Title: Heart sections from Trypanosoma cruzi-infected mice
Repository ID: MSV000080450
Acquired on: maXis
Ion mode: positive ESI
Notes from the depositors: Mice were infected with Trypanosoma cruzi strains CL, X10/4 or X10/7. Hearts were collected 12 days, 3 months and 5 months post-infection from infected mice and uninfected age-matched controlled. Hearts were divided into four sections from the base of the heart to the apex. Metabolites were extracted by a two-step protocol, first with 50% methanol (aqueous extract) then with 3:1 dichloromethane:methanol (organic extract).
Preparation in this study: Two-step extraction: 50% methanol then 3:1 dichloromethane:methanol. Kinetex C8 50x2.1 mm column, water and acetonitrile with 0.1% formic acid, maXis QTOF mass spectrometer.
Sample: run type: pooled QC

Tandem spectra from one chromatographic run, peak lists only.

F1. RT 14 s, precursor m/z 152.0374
82.0141 217
83.0138 36
84.0105 25
86.9931 552
87.9940 53
88.9905 29
96.9871 95
100.0246 430
101.0260 54
102.0221 21
105.0035 999
106.0051 87
107.0021 122
107.0429 10
110.0081 73
112.0015 12
113.0333 13
118.0359 468
119.0378 101
120.0338 36
123.0140 828
124.0167 63
125.0126 33
128.0208 271
129.0205 78
146.0315 210
147.0314 15

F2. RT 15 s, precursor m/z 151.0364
82.0133 295
83.0129 34
85.9515 29
86.9937 839
88.9862 22
96.9892 44
97.0071 39
99.9432 22
100.0262 390
104.9809 34
105.0039 999
106.0025 99
107.0022 28
110.0125 88
118.0356 541
119.0373 32
120.0303 34
122.0211 69
122.8802 22
123.0153 902
123.0784 43
125.0131 63
128.0206 197
132.9971 70
136.0322 35
137.0276 44
146.0315 260
148.0354 53

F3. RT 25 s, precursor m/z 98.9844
98.9854 999

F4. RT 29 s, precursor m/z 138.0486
82.0431 222
90.9489 148
94.0459 128
95.0896 162
109.0474 222
110.0359 812
110.0644 74
119.0356 999
138.0526 394

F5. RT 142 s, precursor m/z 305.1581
81.0710 292
83.0609 130
91.0548 162
96.0537 162
101.0262 126
103.0554 138
109.0639 171
111.1176 179
121.0671 187
121.0981 341
127.0415 195
128.0624 146
133.0832 158
137.0591 142
137.0831 154
159.1038 146
171.0811 154
175.1271 134
184.9597 146
205.1253 138
209.1352 138
210.1361 138
215.1300 146
223.1314 134
225.9763 191
259.0717 130
294.1525 134
305.1593 999

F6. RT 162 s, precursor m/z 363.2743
79.0538 68
86.0957 40
91.0562 41
93.0376 96
95.0479 43
95.0846 42
99.0794 46
103.0595 54
107.0844 40
109.0626 60
118.0674 60
119.0014 74
119.0861 43
121.0147 40
121.1048 42
122.0170 45
123.0794 46
137.0099 337
153.0047 172
155.0204 445
156.0265 45
157.0016 60
167.1092 54
171.0162 999
172.0138 55
173.0086 104
256.9380 46
287.2101 46

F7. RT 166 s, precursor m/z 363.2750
75.0249 71
80.0578 47
94.0387 42
105.0659 54
117.0167 39
118.9955 43
121.0139 116
123.0794 80
135.1165 39
137.0103 110
148.1165 47
153.0046 221
155.0194 409
156.0214 43
157.0002 265
171.0149 999
172.0177 125
173.0103 80
194.8074 53
201.0429 47
211.0953 60
233.1399 45
250.0707 40
251.1475 209
252.1710 54
303.1560 40
348.1160 49
363.2752 97

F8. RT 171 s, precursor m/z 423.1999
81.0350 172
81.0699 87
85.0276 125
86.1005 138
101.0608 92
104.1107 100
105.0744 125
109.0991 92
114.0662 82
123.0750 113
125.0044 85
125.0960 85
126.0600 82
129.1094 97
131.0456 90
135.9968 85
137.0423 85
137.0984 102
138.0953 82
144.0106 105
163.1125 82
186.2230 85
270.0677 92
271.8755 82
342.9845 97
380.2463 97
421.2487 100
423.1998 999

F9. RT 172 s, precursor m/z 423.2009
81.0702 362
82.0721 121
85.0301 187
86.0945 318
93.0693 157
95.0485 300
97.0665 168
103.0543 121
123.0776 172
123.1142 161
124.0846 124
135.0834 124
143.0869 146
147.0771 143
157.1052 128
165.0911 245
166.0051 124
170.0886 124
172.0914 135
184.0709 271
195.1018 194
214.9328 146
214.9962 157
266.0595 135
297.8123 161
327.0142 132
385.2761 143
423.2003 999

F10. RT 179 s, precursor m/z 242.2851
85.1015 880
86.1059 999
95.0870 547
156.9805 333
163.1462 737

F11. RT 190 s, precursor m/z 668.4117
86.0963 386
87.0957 11
97.1040 11
98.9839 15
104.1075 40
125.0007 217
166.0611 11
172.0691 11
184.0741 999
185.0780 89
200.1072 18
214.1212 19
271.1558 17
352.9771 12
618.3794 36
650.3938 20
666.4028 16
668.4159 24

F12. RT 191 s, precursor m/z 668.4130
85.9295 15
86.0964 316
87.0997 38
89.0601 32
91.0522 21
98.9856 16
104.1102 20
105.0422 20
105.0677 14
113.0589 25
118.0769 18
125.0002 275
126.0022 31
127.0804 18
136.0823 18
141.0735 23
142.0634 19
144.9906 16
147.0860 18
149.0945 22
181.0833 22
184.0745 999
185.0765 78
199.1043 15
233.1939 14
597.3193 15
618.3701 27
628.3181 16

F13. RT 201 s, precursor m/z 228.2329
74.9530 114
79.0543 66
83.0534 114
88.0773 266
96.0796 68
100.0792 74
116.1046 62
117.9796 68
118.9687 206
119.0884 76
140.9878 91
181.9375 64
184.1977 62
228.2343 999

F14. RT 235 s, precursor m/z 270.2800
81.0717 211
88.0750 47
91.0522 146
93.9555 78
95.0638 130
107.0844 109
109.0957 118
110.9568 81
115.9786 102
116.9578 81
117.9856 127
126.9671 115
129.9899 105
135.9654 236
137.9629 53
138.9725 121
152.9698 109
157.9871 74
163.1106 121
165.1261 121
166.9851 171
187.0670 90
205.1613 118
211.1182 71
215.0193 74
221.0344 105
233.0257 93
270.2820 999

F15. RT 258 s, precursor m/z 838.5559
86.0968 240
87.1003 19
98.9844 12
104.1063 21
125.0005 171
143.0109 11
184.0742 999
185.0773 68
186.0794 14
836.6149 10

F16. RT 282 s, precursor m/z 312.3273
79.0531 87
81.0682 49
88.0746 90
95.0172 61
95.0807 197
100.1133 81
103.9755 113
110.1012 122
116.9715 81
118.0794 81
123.0831 107
140.0210 130
152.0922 78
154.0609 90
156.0796 75
156.1721 67
191.1838 98
269.2998 61
312.3309 999

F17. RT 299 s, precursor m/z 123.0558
78.0346 202
80.0491 915
96.0426 248
97.0468 87
123.0569 999

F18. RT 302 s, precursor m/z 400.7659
79.0560 59
81.0712 77
86.0956 415
93.0563 57
94.0639 70
98.9821 93
102.0900 123
103.0950 54
118.9813 116
125.0008 349
131.0011 74
134.9951 77
142.9788 55
156.9920 58
158.9981 59
177.0217 75
179.0244 59
184.0748 999
199.9326 84
200.9470 90
224.9651 59
256.2650 89
258.0037 100
262.2531 92
264.2802 59
274.0832 80
380.2537 71
382.0430 70

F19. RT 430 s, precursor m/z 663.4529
91.0550 62
105.0702 41
117.0701 32
132.0897 40
133.0984 40
147.1166 308
148.1190 74
152.0712 40
251.0484 462
252.0517 93
269.0556 36
307.1076 42
327.0784 999
328.0817 127
363.1730 90
383.1400 872
384.1472 189
439.2033 968
440.2085 245
495.2664 942
496.2713 271
497.2776 34
551.3276 544
552.3304 168
553.3448 66
607.3943 150
608.3922 102
663.4471 65

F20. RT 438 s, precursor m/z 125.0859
81.0532 240
83.0578 999
107.0579 559
110.0826 519
125.0878 579

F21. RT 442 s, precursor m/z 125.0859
83.0595 999
107.0348 169
107.0630 396
108.0539 140
125.0858 391

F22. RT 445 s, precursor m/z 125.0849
83.0602 999
84.0486 408
107.0583 149
110.0836 96

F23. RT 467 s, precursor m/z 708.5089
117.0719 42
147.1149 124
150.9986 47
184.0748 235
184.1376 52
220.7930 50
251.0467 371
256.7662 55
286.1097 44
307.1137 58
327.0800 749
328.0802 220
383.1382 438
384.1439 180
439.2026 737
440.2089 274
441.2125 133
495.2671 999
496.2698 277
497.2769 64
551.3331 465
552.3364 238
607.3956 560
608.3998 101
663.4527 332
664.4626 129
665.4647 42
708.5071 231

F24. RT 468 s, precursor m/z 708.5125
91.0540 74
105.0718 39
125.0051 49
147.1188 140
184.0745 137
251.0467 280
307.1117 76
327.0795 762
328.0804 180
383.0586 39
383.1405 716
384.1417 129
385.1411 39
404.8731 39
439.2038 897
440.2083 96
495.2121 45
495.2670 999
496.2685 271
497.2736 95
551.3309 362
552.3338 230
553.3295 34
607.3920 304
608.3940 153
663.4581 177
664.4590 71
706.4305 37

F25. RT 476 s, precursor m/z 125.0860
82.9390 104
83.0605 999
84.0456 250
97.0779 119
125.0882 298

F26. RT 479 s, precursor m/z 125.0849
83.0597 931
84.0552 120
125.0863 999

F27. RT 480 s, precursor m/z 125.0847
79.0372 211
83.0599 999
84.0458 271
107.0571 120
109.0540 199
125.0857 921

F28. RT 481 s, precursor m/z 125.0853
81.0524 452
83.0586 577
84.0560 363
85.0867 340
107.0612 207
108.0602 244
125.0890 999

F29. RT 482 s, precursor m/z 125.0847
82.0618 190
83.0597 999
84.0421 301
84.0613 278
97.0522 301
100.9492 341
107.0620 531
115.0626 262

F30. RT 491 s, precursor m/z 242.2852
77.0071 147
83.0462 82
95.0057 124
162.0950 82
242.2870 999
